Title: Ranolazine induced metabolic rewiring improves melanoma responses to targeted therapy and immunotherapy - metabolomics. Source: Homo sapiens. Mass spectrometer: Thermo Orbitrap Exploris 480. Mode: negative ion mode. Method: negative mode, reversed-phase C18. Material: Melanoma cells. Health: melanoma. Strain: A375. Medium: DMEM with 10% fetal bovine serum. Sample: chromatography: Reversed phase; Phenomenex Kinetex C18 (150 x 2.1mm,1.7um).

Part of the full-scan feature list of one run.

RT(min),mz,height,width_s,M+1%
3.88,96.970,7.0e5,3,-
3.88,130.931,6.1e4,8,-
3.88,505.989,5.2e4,12,-
3.89,136.892,3.7e5,9,-
3.89,178.973,1.0e5,23,-
3.89,155.002,4.4e5,13,-
3.90,132.900,5.6e4,6,-
3.90,195.906,5.3e5,22,-
3.91,176.936,5.4e4,14,-
3.91,227.401,5.3e4,2,-
3.91,135.895,1.3e5,10,-
3.91,282.958,9.0e4,16,-
3.92,118.927,1.2e5,17,-
3.92,127.040,9.4e4,4,-
3.92,260.976,5.6e4,15,-
3.92,127.001,3.7e5,3,-
3.92,85.030,9.1e4,9,-
3.93,106.041,3.5e5,1,-
3.93,176.895,8.8e4,15,-
3.93,222.937,5.6e4,13,-
3.93,273.883,8.4e4,20,-
3.94,192.911,1.8e5,22,-
3.95,272.883,3.9e5,22,-
3.96,127.001,3.0e5,6,-
3.96,417.156,2.3e5,26,24
3.96,114.934,1.9e5,22,-
3.96,161.100,7.0e4,15,-
3.97,161.046,2.5e5,4,-
3.97,129.019,1.2e5,17,-
3.97,85.029,8.8e4,1,-
3.97,156.921,5.4e4,18,-
3.98,196.910,5.7e4,21,-
3.98,220.914,8.3e4,18,-
3.99,143.108,1.9e5,18,-
4.01,227.398,5.5e4,3,-
4.01,85.029,7.0e4,1,-
4.02,94.981,5.2e5,29,-
4.03,113.024,9.6e4,18,-
4.04,216.854,8.8e4,13,-
4.05,161.046,2.2e5,3,-
4.06,113.024,9.6e4,3,-
4.06,121.030,2.2e5,28,-
4.08,160.893,2.3e5,9,-
4.09,99.009,6.4e4,4,-
4.10,160.893,2.5e5,1,-
4.10,129.019,6.6e4,2,-
4.12,155.002,3.3e5,5,-
4.12,160.893,2.9e5,1,-
4.12,227.401,6.1e4,4,-
4.12,328.984,6.8e4,9,-
4.13,188.939,6.2e4,8,-
4.13,368.977,5.7e4,7,-
4.13,270.942,1.7e5,9,-
4.13,100.986,1.4e5,22,-
4.13,97.041,1.3e5,10,-
4.13,85.029,7.3e4,3,-
4.13,334.896,5.5e4,6,-
4.13,474.941,5.5e4,8,-
4.14,286.974,1.5e5,8,-
4.14,166.994,1.3e5,9,-
4.14,182.989,7.6e4,7,-
4.14,434.949,6.7e4,5,-
4.14,99.006,5.2e5,9,-
4.14,246.981,2.2e5,8,6
4.14,84.991,1.8e5,11,-
4.14,176.984,1.4e5,9,-
4.14,228.932,1.0e5,8,-
4.14,392.938,8.7e4,8,-
4.14,458.910,7.1e4,7,-
4.14,181.009,2.7e5,7,-
4.14,232.966,1.4e5,6,-
4.14,310.935,1.2e5,10,-
4.14,376.907,9.7e4,7,-
4.14,223.020,9.0e4,5,-
4.14,99.009,6.9e4,2,-
4.15,204.971,3.2e5,9,-
4.15,112.986,2.4e5,10,-
4.15,352.945,1.3e5,9,-
4.15,190.955,7.3e4,7,-
4.15,227.398,5.4e4,4,-
4.15,142.020,1.4e5,9,-
4.15,162.960,1.2e5,9,-
4.15,416.899,6.7e4,6,-
4.15,272.958,6.4e4,9,-
4.16,106.041,4.6e5,15,5
4.16,109.041,1.9e5,5,-
4.16,98.025,1.4e5,18,-
4.17,159.894,2.8e5,12,-
4.17,143.108,1.9e5,18,-
4.17,227.401,6.3e4,5,-
4.18,89.024,5.2e5,10,-
4.19,158.893,1.8e5,12,-
4.20,159.894,3.0e5,2,-
4.20,161.046,1.7e5,18,-
4.21,156.895,2.7e5,23,-
4.21,74.025,2.2e5,22,-
4.21,161.894,1.9e5,24,-
4.22,160.893,3.1e5,4,-
4.22,159.894,2.8e5,2,-
4.22,91.030,1.1e5,32,-
4.22,90.010,6.7e4,2,-
4.23,85.029,7.8e4,5,-
4.24,99.006,2.8e5,4,-
4.24,158.893,1.7e5,2,-
4.25,121.030,2.0e5,2,-
4.25,155.002,3.3e5,7,-
4.25,160.893,3.2e5,9,-
4.25,164.896,2.0e5,18,-
4.26,159.894,3.1e5,5,-
4.26,109.041,2.2e5,27,-
4.26,113.024,8.4e4,2,-
4.29,87.009,2.0e5,8,-
4.30,158.893,1.8e5,5,-
4.31,74.025,2.5e5,6,-
4.31,89.024,5.0e5,2,-
4.31,155.002,3.0e5,12,-
4.31,113.024,8.1e4,3,-
4.31,85.029,7.9e4,6,-
4.32,98.025,1.9e5,7,-
4.32,164.896,1.9e5,15,-
4.32,269.861,5.5e4,34,-
4.34,96.970,3.7e5,25,-
4.34,74.025,2.6e5,1,-
4.34,236.870,1.1e5,43,-
4.34,158.893,1.6e5,18,-
4.35,162.893,4.8e5,23,-
4.35,113.024,8.0e4,2,-
4.36,237.871,1.6e5,47,-
4.36,121.030,2.0e5,1,-
4.37,74.025,2.8e5,2,-
4.38,160.893,2.9e5,5,-
4.38,121.030,2.2e5,1,-
4.38,234.872,1.5e5,50,-
4.38,127.040,7.2e4,4,-
4.39,162.893,4.1e5,2,-
4.39,95.025,1.3e5,26,-
4.40,75.009,2.3e5,12,4
4.40,156.895,2.3e5,4,-
4.40,87.009,2.0e5,4,-
4.40,157.087,1.5e5,8,-
4.41,89.024,5.5e5,15,-
4.41,98.025,2.6e5,6,-
4.41,115.040,2.2e5,14,-
4.41,86.025,2.0e5,16,-
4.41,97.041,2.1e5,35,-
4.41,161.894,1.7e5,3,-
4.41,115.076,1.2e5,41,-
4.41,127.040,7.9e4,1,-
4.41,141.017,7.3e5,1,-
4.41,266.862,5.5e4,31,-
4.42,74.025,2.9e5,2,-
4.44,98.025,2.3e5,1,-
4.44,161.894,1.6e5,2,-
4.46,68.014,3.4e5,21,-
4.46,121.030,2.3e5,6,-
4.46,106.041,2.2e5,17,-
4.46,94.981,3.6e5,23,-
4.46,98.025,2.3e5,1,-
4.46,156.895,2.2e5,15,-
4.46,99.020,1.5e5,17,-
4.47,113.024,9.0e4,7,-
4.49,160.893,2.5e5,5,-
4.50,162.893,3.8e5,1,-
4.51,162.893,3.5e5,5,-
4.51,157.087,1.7e5,23,-
4.51,113.024,1.0e5,4,-
4.51,143.108,2.1e5,21,-
4.51,127.040,7.2e4,3,-
4.53,127.040,7.5e4,1,-
4.55,159.894,2.1e5,5,-
4.55,160.893,2.2e5,2,-
4.56,113.024,7.7e4,2,-
4.58,95.025,1.3e5,6,-
4.58,68.014,3.3e5,3,-
4.58,115.040,2.6e5,15,-
4.58,134.895,2.2e5,14,-
4.58,127.040,8.3e4,2,-
4.60,160.893,2.1e5,2,-
4.60,145.963,1.6e5,2,-
4.62,159.894,2.0e5,4,-
4.63,68.014,2.9e5,2,-
4.63,127.040,7.4e4,2,-
4.64,162.893,3.0e5,2,-
4.64,86.025,2.3e5,19,-
4.64,160.893,2.1e5,3,-
4.64,121.030,2.5e5,9,-
4.64,113.024,1.0e5,4,-
4.66,127.040,7.7e4,2,-
4.67,89.024,5.1e5,7,-
4.67,87.009,2.2e5,19,4
4.68,127.040,7.0e4,2,-
4.68,159.894,1.8e5,1,-
4.71,127.001,2.7e5,2,-
4.71,91.030,6.9e4,11,-
4.71,74.025,3.3e5,20,-
4.71,162.893,2.6e5,3,-
4.71,134.895,2.2e5,7,-
4.72,75.009,3.8e5,20,-
4.72,68.014,3.3e5,6,-
4.72,98.025,2.8e5,15,-
4.72,127.040,7.2e4,2,-
4.73,156.895,1.5e5,4,-
4.75,75.009,3.6e5,1,-
4.75,121.030,2.3e5,2,-
4.75,89.024,5.1e5,4,-
4.76,141.017,5.4e5,2,-
4.76,86.025,2.0e5,2,-
4.77,115.040,2.2e5,4,-
4.79,74.025,3.4e5,3,-
4.79,162.893,2.4e5,6,-
4.79,127.040,8.5e4,4,-
4.80,98.025,2.9e5,6,-
4.80,115.040,2.2e5,5,-
4.80,113.024,9.5e4,18,-
4.80,143.108,1.9e5,6,-
4.80,97.041,1.9e5,6,-
4.80,103.004,1.4e5,30,-
4.81,127.002,2.4e5,1,-
4.81,86.025,2.2e5,3,-
4.81,156.895,1.4e5,2,-
4.81,75.009,4.0e5,4,-
4.82,121.030,2.5e5,3,-
4.83,98.025,2.7e5,2,-
4.83,86.025,2.0e5,1,-
4.83,127.040,8.2e4,2,-
4.83,74.025,3.2e5,2,-
4.83,94.981,3.1e5,1,-
4.83,143.108,1.8e5,1,-
4.84,121.030,2.1e5,1,-
4.86,86.025,2.2e5,6,-
4.87,94.981,2.7e5,6,-
4.87,121.030,2.2e5,1,-
4.88,127.040,8.6e4,2,-
4.89,74.025,3.3e5,3,3
4.89,87.009,2.1e5,5,4
4.91,98.025,2.8e5,4,-
4.91,127.040,8.5e4,1,-
4.91,157.087,1.6e5,5,-
4.93,97.041,1.9e5,7,-
4.93,91.030,6.1e4,6,-
4.93,74.025,3.3e5,2,-
4.94,98.025,2.9e5,4,-
4.94,127.040,8.0e4,2,-
4.96,115.040,2.3e5,3,-
4.96,143.108,2.0e5,9,-
4.96,157.087,1.5e5,3,-
